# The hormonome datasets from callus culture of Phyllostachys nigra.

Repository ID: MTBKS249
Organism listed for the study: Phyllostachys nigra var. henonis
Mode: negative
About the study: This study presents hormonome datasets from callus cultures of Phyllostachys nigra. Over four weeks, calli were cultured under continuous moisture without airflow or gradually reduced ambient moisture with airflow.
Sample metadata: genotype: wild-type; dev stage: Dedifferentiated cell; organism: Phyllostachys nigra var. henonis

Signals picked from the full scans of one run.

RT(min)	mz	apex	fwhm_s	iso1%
7.02	291.124	2.6e3	3	-
7.05	289.166	2.6e6	6	-
7.05	291.171	4.3e4	6	-
7.10	289.092	3.5e5	5	-
7.11	291.109	4.1e4	8	-
7.13	291.123	2.1e3	5	-
7.17	291.091	1.7e5	8	-
7.18	289.084	2.1e4	7	-
7.20	291.145	3.9e5	6	-
7.20	291.181	8.1e4	18	-
7.23	291.128	3.6e3	7	-
7.25	289.166	5.2e6	5	-
7.26	291.171	1.0e5	5	-
7.29	291.099	2.7e4	10	-
7.31	289.103	8.0e3	4	-
7.32	291.160	2.1e3	3	-
7.33	289.068	6.2e3	4	-
7.34	289.083	1.8e4	6	-
7.36	291.160	1.9e3	3	-
7.38	289.062	2.1e4	22	-
7.39	289.120	1.0e4	8	-
7.41	289.074	4.7e3	6	-
7.44	290.988	1.3e3	4	-
7.46	291.073	2.0e3	6	-
7.46	289.157	1.4e3	3	-
7.47	291.160	2.1e3	8	-
7.48	291.052	1.6e3	3	-
7.49	291.173	1.4e3	3	-
7.54	141.050	5.7e3	3	-
7.55	137.044	4.9e3	5	-
7.55	137.036	2.4e3	3	-
7.56	137.049	5.1e3	4	-
7.56	137.051	5.0e3	5	-
7.58	141.031	3.8e3	30	-
7.61	141.017	4.1e4	41	-
7.61	137.036	3.4e3	29	-
7.62	140.986	4.2e4	3	-
7.63	137.004	2.9e3	25	-
7.65	136.991	2.6e3	12	-
7.65	136.999	1.0e3	8	-
7.67	140.986	4.3e4	5	-
7.67	137.020	1.0e4	7	-
7.73	137.097	1.6e3	7	-
7.80	137.020	1.7e3	3	-
7.80	141.023	7.2e2	2	-
7.81	137.029	1.0e3	4	-
7.82	137.061	3.4e3	19	-
7.83	140.986	4.1e4	7	-
7.84	137.030	1.4e3	6	-
7.89	140.986	4.0e4	3	-
7.96	136.974	1.4e3	5	-
7.97	141.044	3.0e3	3	-
7.98	137.030	6.4e2	4	-
7.99	137.044	7.6e2	3	-
8.02	141.050	6.7e5	8	-
8.03	137.061	7.2e3	8	-
8.03	136.991	2.2e3	29	-
8.03	137.018	1.1e3	3	-
8.04	137.019	1.7e3	2	-
8.05	137.097	7.1e2	3	-
8.06	137.043	1.4e3	5	-
8.07	141.031	4.0e3	2	-
8.10	137.024	4.3e5	10	-
8.12	137.029	2.0e3	7	-
8.14	137.036	2.9e3	5	-
8.17	140.986	4.5e4	18	-
8.19	137.061	4.0e3	5	-
8.21	136.999	1.0e3	12	-
8.21	137.044	1.1e3	3	-
8.22	137.061	3.9e3	7	-
8.25	140.986	3.9e4	4	-
8.26	137.097	1.5e3	11	-
8.27	137.036	2.8e3	5	-
8.35	140.986	3.2e4	4	-
8.35	137.036	3.1e3	7	-
8.35	137.028	1.0e3	3	-
8.38	141.056	3.2e4	10	-
8.40	136.999	7.8e2	5	-
8.40	140.986	4.2e4	3	-
8.40	141.002	7.1e3	9	-
8.42	141.050	1.3e4	13	-
8.42	137.036	3.5e3	13	-
8.43	140.986	4.5e4	3	-
8.44	137.049	1.9e3	9	-
8.44	137.097	5.5e2	2	-
8.47	141.056	1.2e4	2	-
8.49	137.061	2.5e3	16	-
8.52	141.056	1.1e4	4	-
8.53	137.097	1.3e3	8	-
8.53	140.986	4.4e4	10	-
8.54	136.991	1.9e3	17	-
8.54	137.004	1.5e3	21	-
8.57	140.994	8.0e2	7	-
8.58	141.038	3.3e3	3	-
8.58	136.999	1.1e3	10	-
8.61	141.092	1.7e4	8	-
8.62	141.038	4.0e3	4	-
8.63	141.031	3.9e3	35	-
8.64	141.056	9.5e3	6	-
8.64	141.050	6.7e3	5	-
8.67	140.986	4.4e4	2	-
8.69	137.036	3.5e3	3	-
8.72	347.118	2.1e4	5	-
8.75	346.995	7.9e4	47	-
8.77	347.147	1.2e4	5	-
8.78	349.115	1.2e4	9	-
8.81	349.105	1.7e4	8	-
8.81	349.178	2.2e4	5	-
8.85	347.199	2.8e3	7	-
8.87	349.151	7.8e5	6	-
8.90	347.078	3.2e3	12	-
8.95	349.187	5.1e5	13	-
9.01	347.163	8.3e3	14	-
9.01	347.099	7.2e3	10	-
9.01	349.211	3.4e3	15	-
9.04	347.190	1.7e4	6	-
9.05	349.163	1.6e6	5	-
9.07	347.227	4.1e3	5	-
9.07	347.145	3.1e3	9	-
9.08	349.133	1.5e4	13	-
9.09	349.223	4.1e4	6	-
9.10	347.199	2.3e3	3	-
9.12	347.117	8.3e3	10	-
9.16	349.105	5.6e3	4	-
9.19	347.172	2.1e5	10	-
9.20	349.094	2.1e5	5	-
9.23	349.105	9.1e3	5	-
9.23	349.071	3.1e3	6	-
9.23	347.055	1.8e3	3	-
9.24	349.168	1.5e3	3	-
9.25	347.007	1.7e3	3	-
9.26	346.962	4.0e3	7	-
9.36	347.199	2.9e3	11	-
9.39	347.126	9.8e4	9	-
9.41	347.135	3.8e5	5	-
9.43	349.187	6.1e5	7	-
9.44	347.226	6.4e3	9	-
9.46	347.099	4.4e3	8	-
9.55	179.056	5.1e3	4	-
9.55	174.049	1.3e3	11	-
9.59	179.083	1.4e3	5	-
9.62	179.088	3.5e4	6	-
9.63	179.056	5.9e3	11	-
9.68	179.066	6.4e2	3	-
9.70	179.119	1.3e4	6	-
9.73	174.020	2.2e3	25	-
9.74	179.091	1.4e3	5	-
9.75	179.083	1.2e3	7	-
9.78	179.046	3.0e3	8	-
9.83	174.085	1.3e5	7	-
9.87	174.122	8.2e3	8	-
9.88	179.014	3.2e4	63	-
9.89	178.978	2.5e4	63	-
9.91	179.056	6.0e3	9	-
9.92	174.097	1.9e3	7	-
10.01	174.041	2.3e3	61	-
10.06	179.035	1.5e5	9	-
10.07	174.049	1.7e3	44	-
10.08	174.097	8.6e2	3	-
10.12	179.048	3.8e4	7	-
10.20	179.002	6.0e3	6	-
10.23	179.010	9.4e3	40	-
10.28	179.119	2.7e4	6	-
10.30	174.097	2.5e3	11	-
10.39	174.122	6.2e3	8	-
10.43	179.072	4.0e4	10	-
10.45	179.030	7.2e2	6	-
10.46	179.066	6.4e2	3	-
10.49	174.078	7.1e2	3	-
10.55	179.114	1.2e3	2	-
10.59	179.087	6.6e5	7	-
10.64	174.085	5.8e4	9	-
10.66	174.110	1.2e3	5	-
10.73	174.056	1.2e4	7	-
10.83	174.077	9.3e2	3	-
10.84	179.075	1.4e3	2	-
10.84	179.083	8.9e2	2	-
10.87	178.999	4.0e3	119	-
10.88	179.030	6.3e2	3	-
10.98	174.110	1.9e3	7	-
10.99	174.049	1.6e3	12	-
11.01	179.071	4.8e5	8	-
11.04	174.122	1.6e4	7	-
11.12	174.077	4.3e3	3	-
11.18	174.077	5.4e3	5	-
11.21	174.122	1.7e4	13	-
11.21	179.071	4.2e5	8	-
11.25	179.064	1.9e3	2	-
11.27	179.082	1.6e3	4	-
11.31	178.994	3.3e3	17	-
11.31	179.025	2.1e3	2	-
11.35	173.995	9.7e2	5	-
11.36	174.077	1.2e3	8	-
11.37	179.035	8.2e5	8	-
11.38	174.020	1.5e3	24	-
11.40	179.044	4.7e3	7	-
11.41	179.027	3.9e3	2	-
11.41	179.046	2.9e3	6	-
11.42	179.010	6.2e3	11	-
11.45	173.995	5.8e2	2	-
